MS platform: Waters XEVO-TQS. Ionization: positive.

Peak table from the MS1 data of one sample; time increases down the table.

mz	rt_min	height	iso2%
206.749	6.12	2.2e6	-
133.015	6.13	3.8e6	-
163.417	6.13	3.1e6	-
134.743	6.13	2.9e6	-
191.387	6.13	2.8e6	-
128.022	6.13	2.8e6	-
116.821	6.13	2.7e6	-
177.882	6.13	2.6e6	-
125.078	6.13	2.3e6	-
175.322	6.15	3.7e6	-
121.878	6.15	3.5e6	-
192.027	6.15	2.9e6	-
256.545	6.15	2.9e6	-
138.135	6.15	2.5e6	-
175.898	6.17	3.1e6	-
133.207	6.17	2.4e6	-
177.690	6.17	2.3e6	-
124.886	6.17	2.2e6	-
240.095	6.17	2.1e6	-
177.306	6.18	3.2e6	-
148.312	6.18	3.2e6	-
117.077	6.18	2.8e6	-
134.807	6.18	2.6e6	-
147.416	6.18	2.6e6	-
134.871	6.18	2.6e6	-
217.245	6.18	2.5e6	-
256.609	6.18	2.4e6	-
124.822	6.18	2.2e6	-
142.679	6.18	2.2e6	-
238.879	6.18	2.2e6	-
132.567	6.18	2.2e6	-
132.695	6.20	3.2e6	-
176.090	6.20	3.1e6	-
174.298	6.20	3.0e6	-
121.942	6.20	2.9e6	-
256.673	6.20	2.8e6	-
127.702	6.20	2.3e6	-
131.863	6.20	2.2e6	-
207.005	6.20	2.2e6	-
132.439	6.20	2.0e6	-
137.751	6.22	3.5e6	-
121.238	6.22	3.1e6	-
256.801	6.22	3.1e6	-
122.006	6.22	2.7e6	-
203.036	6.22	2.4e6	-
178.138	6.22	2.4e6	-
129.494	6.22	2.1e6	-
150.296	6.23	3.7e6	-
195.228	6.23	2.7e6	-
122.262	6.23	2.6e6	-
256.865	6.23	2.4e6	-
256.353	6.23	2.1e6	-
134.679	6.23	2.1e6	-
110.997	6.23	2.0e6	-
256.929	6.25	2.6e6	-
288.803	6.25	2.3e6	-
142.871	6.25	2.2e6	-
207.069	6.25	2.1e6	-
178.906	6.25	2.0e6	-
88.659	6.25	1.9e6	-
190.235	6.27	3.8e6	-
102.932	6.27	2.6e6	-
183.835	6.27	2.3e6	-
161.817	6.27	2.0e6	-
178.842	6.27	2.0e6	-
87.123	6.27	1.9e6	-
132.631	6.28	3.1e6	-
132.887	6.28	3.1e6	-
120.278	6.28	2.8e6	-
176.026	6.28	2.8e6	-
206.877	6.28	2.7e6	-
175.450	6.28	2.4e6	-
194.588	6.28	2.4e6	-
216.477	6.28	2.1e6	-
253.856	6.30	3.1e6	-
272.674	6.30	2.7e6	-
253.600	6.30	2.2e6	-
89.171	6.30	1.8e6	-
254.304	6.32	3.8e6	-
254.240	6.32	3.1e6	-
256.993	6.32	3.0e6	-
226.206	6.32	2.9e6	-
272.994	6.32	2.5e6	-
147.992	6.32	2.4e6	-
272.546	6.32	2.3e6	-
217.181	6.33	3.2e6	-
253.728	6.33	3.1e6	-
216.541	6.33	2.8e6	-
225.502	6.33	2.5e6	-
127.766	6.33	2.5e6	-
253.792	6.35	3.8e6	-
225.758	6.35	3.8e6	-
189.723	6.35	3.7e6	-
253.536	6.35	2.9e6	-
191.515	6.35	2.8e6	-
60.433	6.35	2.8e6	-
116.885	6.35	2.6e6	-
254.368	6.35	2.5e6	-
127.894	6.35	2.4e6	-
254.048	6.37	3.8e6	-
127.958	6.37	3.0e6	-
181.275	6.37	2.6e6	-
133.143	6.37	2.2e6	-
226.014	6.38	3.8e6	-
253.920	6.38	3.2e6	-
139.223	6.38	3.2e6	-
121.878	6.38	3.1e6	-
253.664	6.38	2.9e6	-
147.736	6.38	2.2e6	-
164.441	6.38	2.0e6	-
226.078	6.40	3.7e6	-
119.638	6.40	3.5e6	-
142.999	6.40	3.2e6	-
254.176	6.40	3.1e6	-
283.107	6.40	2.0e6	-
227.358	6.42	3.7e6	-
226.334	6.42	3.4e6	-
195.292	6.42	3.0e6	-
127.830	6.42	2.9e6	-
88.915	6.42	2.3e6	-
175.386	6.43	3.6e6	-
75.346	6.43	3.1e6	-
143.063	6.43	2.8e6	-
190.299	6.43	2.5e6	-
256.417	6.43	2.1e6	-
177.946	6.43	1.8e6	-
194.972	6.45	3.2e6	-
149.464	6.45	3.1e6	-
128.086	6.45	2.9e6	-
142.807	6.45	2.5e6	-
175.578	6.45	2.5e6	-
191.643	6.47	3.0e6	-
119.510	6.47	2.3e6	-
177.754	6.47	2.3e6	-
89.043	6.47	2.1e6	-
174.042	6.48	3.7e6	-
121.814	6.48	3.5e6	-
229.918	6.48	3.3e6	-
163.481	6.48	3.3e6	-
184.091	6.48	2.1e6	-
194.908	6.50	3.6e6	-
138.391	6.50	3.0e6	-
121.750	6.50	2.9e6	-
164.377	6.50	2.8e6	-
132.951	6.50	2.3e6	-
147.480	6.50	2.1e6	-
131.863	6.50	1.8e6	-
129.750	6.52	3.2e6	-
175.642	6.52	2.6e6	-
189.403	6.52	2.5e6	-
149.336	6.53	3.2e6	-
102.868	6.53	3.1e6	-
130.070	6.53	2.9e6	-
176.026	6.53	2.9e6	-
120.470	6.53	2.4e6	-
134.871	6.53	2.4e6	-
208.861	6.53	2.1e6	-
248.992	6.53	2.0e6	-
134.679	6.55	2.3e6	-
256.673	6.55	2.3e6	-
124.886	6.55	2.1e6	-
129.686	6.55	2.1e6	-
207.005	6.57	3.8e6	-
256.929	6.57	3.2e6	-
272.738	6.57	3.0e6	-
256.737	6.57	2.8e6	-
147.672	6.57	2.8e6	-
175.706	6.57	2.4e6	-
148.056	6.58	2.3e6	-
137.943	6.58	2.3e6	-
147.992	6.58	2.2e6	-
119.510	6.60	2.7e6	-
88.723	6.60	2.7e6	-
218.397	6.60	2.7e6	-
228.958	6.60	2.6e6	-
138.071	6.60	2.6e6	-
405.292	6.60	2.5e6	-
121.686	6.60	2.4e6	-
102.740	6.60	2.2e6	-
386.667	6.60	2.1e6	-
176.090	6.62	3.5e6	-
127.766	6.62	3.0e6	-
282.915	6.62	2.8e6	-
132.823	6.62	2.8e6	-
133.079	6.62	2.7e6	-
124.822	6.62	2.7e6	-
230.174	6.62	2.5e6	-
102.676	6.62	2.3e6	-
129.622	6.63	3.1e6	-
191.579	6.63	2.8e6	-
119.766	6.65	3.5e6	-
175.770	6.65	3.1e6	-
102.868	6.65	2.7e6	-
272.866	6.65	2.5e6	-
134.743	6.65	2.2e6	-
86.739	6.65	1.9e6	-
174.234	6.67	3.6e6	-
143.127	6.67	3.0e6	-
189.467	6.67	3.0e6	-
125.014	6.67	2.4e6	-
